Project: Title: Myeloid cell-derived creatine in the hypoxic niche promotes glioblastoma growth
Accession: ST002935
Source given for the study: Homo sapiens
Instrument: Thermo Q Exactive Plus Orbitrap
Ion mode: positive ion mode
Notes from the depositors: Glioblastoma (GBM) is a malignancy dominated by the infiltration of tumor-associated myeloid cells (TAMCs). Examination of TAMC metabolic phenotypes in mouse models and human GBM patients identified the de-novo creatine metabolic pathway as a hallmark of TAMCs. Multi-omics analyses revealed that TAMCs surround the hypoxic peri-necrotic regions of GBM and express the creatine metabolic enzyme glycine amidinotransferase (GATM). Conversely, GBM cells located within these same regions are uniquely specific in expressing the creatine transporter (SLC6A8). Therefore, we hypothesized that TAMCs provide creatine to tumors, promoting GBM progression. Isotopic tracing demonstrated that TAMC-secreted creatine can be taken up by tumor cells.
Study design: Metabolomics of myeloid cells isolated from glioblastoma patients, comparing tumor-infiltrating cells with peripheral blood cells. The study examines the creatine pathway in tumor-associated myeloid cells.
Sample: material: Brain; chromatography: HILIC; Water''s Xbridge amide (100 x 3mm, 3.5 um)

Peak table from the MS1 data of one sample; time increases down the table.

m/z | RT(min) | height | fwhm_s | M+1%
143.0815 | 9.19 | 2.3e5 | 29 | -
100.0756 | 9.19 | 2.2e5 | 23 | -
226.1549 | 9.19 | 2.2e5 | 23 | -
342.1767 | 9.19 | 2.0e5 | 8 | -
264.2320 | 9.19 | 1.9e5 | 12 | -
197.1283 | 9.19 | 1.6e5 | 14 | -
390.1981 | 9.19 | 1.5e5 | 16 | -
127.0324 | 9.19 | 1.3e5 | 14 | -
114.0914 | 9.23 | 2.0e6 | 110 | -
225.1232 | 9.23 | 1.1e6 | 15 | -
183.1128 | 9.23 | 1.0e6 | 17 | -
280.1389 | 9.23 | 9.4e5 | 19 | -
186.1060 | 9.23 | 5.6e5 | 15 | -
288.1485 | 9.23 | 5.3e5 | 12 | -
299.0905 | 9.23 | 3.4e5 | 21 | -
278.1345 | 9.23 | 2.8e5 | 16 | -
304.1864 | 9.23 | 2.7e5 | 14 | -
201.0870 | 9.23 | 2.1e5 | 21 | -
212.1494 | 9.23 | 2.0e5 | 29 | -
231.0935 | 9.23 | 1.9e5 | 14 | -
94.0525 | 9.23 | 1.9e5 | 33 | -
435.2597 | 9.26 | 1.2e6 | 17 | 24
239.1139 | 9.26 | 1.0e6 | 15 | -
196.0969 | 9.26 | 7.7e5 | 17 | -
104.1107 | 9.26 | 7.1e5 | 25 | -
288.2028 | 9.26 | 6.9e5 | 33 | -
395.1780 | 9.26 | 3.5e5 | 12 | -
198.0431 | 9.26 | 3.1e5 | 25 | -
512.1057 | 9.26 | 2.9e5 | 14 | -
166.0527 | 9.26 | 2.6e5 | 12 | -
113.1073 | 9.26 | 2.5e5 | 25 | -
227.1025 | 9.26 | 2.3e5 | 23 | -
201.2407 | 9.26 | 1.8e5 | 17 | -
88.0757 | 9.29 | 1.1e6 | 12 | -
202.0823 | 9.29 | 1.0e6 | 19 | -
174.1124 | 9.29 | 8.9e5 | 15 | -
245.1066 | 9.29 | 7.5e5 | 19 | -
263.1504 | 9.29 | 6.0e5 | 19 | -
281.1128 | 9.29 | 4.8e5 | 17 | -
202.1074 | 9.29 | 4.7e5 | 19 | -
193.1547 | 9.29 | 4.6e5 | 17 | -
245.1135 | 9.29 | 3.5e5 | 21 | -
238.0742 | 9.29 | 3.0e5 | 10 | -
264.1442 | 9.29 | 3.0e5 | 17 | -
267.0526 | 9.29 | 2.9e5 | 17 | -
246.1444 | 9.29 | 2.7e5 | 17 | -
312.1917 | 9.29 | 2.6e5 | 23 | -
456.0648 | 9.29 | 2.2e5 | 14 | -
311.0363 | 9.29 | 2.0e5 | 8 | -
262.1286 | 9.29 | 1.9e5 | 17 | -
184.0604 | 9.29 | 1.7e5 | 10 | -
243.1089 | 9.29 | 1.5e5 | 14 | -
434.0833 | 9.32 | 1.2e6 | 17 | -
150.1124 | 9.32 | 1.1e6 | 21 | -
451.1098 | 9.32 | 9.6e5 | 17 | -
177.0870 | 9.32 | 8.5e5 | 19 | -
206.0229 | 9.32 | 6.3e5 | 17 | -
262.1396 | 9.32 | 5.9e5 | 19 | -
139.0502 | 9.32 | 5.2e5 | 21 | -
337.0635 | 9.32 | 4.7e5 | 10 | -
186.0872 | 9.32 | 3.1e5 | 15 | -
317.1707 | 9.32 | 3.0e5 | 14 | -
158.1539 | 9.32 | 2.9e5 | 27 | -
229.1731 | 9.32 | 2.9e5 | 25 | -
409.2437 | 9.32 | 2.7e5 | 25 | -
126.0549 | 9.32 | 2.6e5 | 35 | -
256.1370 | 9.32 | 2.4e5 | 15 | -
125.0710 | 9.32 | 2.4e5 | 27 | -
244.0929 | 9.32 | 2.1e5 | 15 | -
300.2015 | 9.32 | 2.1e5 | 29 | -
196.1079 | 9.32 | 1.9e5 | 21 | -
116.1070 | 9.32 | 1.8e5 | 27 | -
298.1281 | 9.32 | 1.6e5 | 17 | -
175.1229 | 9.32 | 1.6e5 | 15 | -
165.1135 | 9.32 | 1.3e5 | 8 | -
161.0920 | 9.36 | 2.1e6 | 15 | 7
76.0757 | 9.36 | 1.9e6 | 15 | -
194.1175 | 9.36 | 1.5e6 | 25 | -
247.1664 | 9.36 | 1.4e6 | 39 | 18
203.1390 | 9.36 | 1.3e6 | 21 | -
222.0971 | 9.36 | 1.1e6 | 29 | -
345.2493 | 9.36 | 8.5e5 | 17 | -
304.0110 | 9.36 | 7.3e5 | 23 | -
195.1224 | 9.36 | 4.2e5 | 33 | -
230.1019 | 9.36 | 4.1e5 | 14 | -
378.1656 | 9.36 | 3.8e5 | 15 | -
245.1496 | 9.36 | 3.4e5 | 10 | -
237.1234 | 9.36 | 3.1e5 | 15 | -
463.2549 | 9.36 | 3.0e5 | 14 | -
261.1554 | 9.36 | 2.2e5 | 15 | -
288.1555 | 9.36 | 2.1e5 | 12 | -
125.1073 | 9.36 | 2.0e5 | 15 | -
202.1802 | 9.36 | 1.7e5 | 15 | -
185.1033 | 9.36 | 1.6e5 | 12 | -
195.1128 | 9.39 | 1.1e6 | 25 | -
191.1026 | 9.39 | 8.3e5 | 15 | -
216.1231 | 9.39 | 7.0e5 | 19 | -
75.0634 | 9.39 | 1.1e5 | 19 | -
285.0136 | 9.42 | 2.5e6 | 8 | -
269.0395 | 9.42 | 1.6e6 | 10 | -
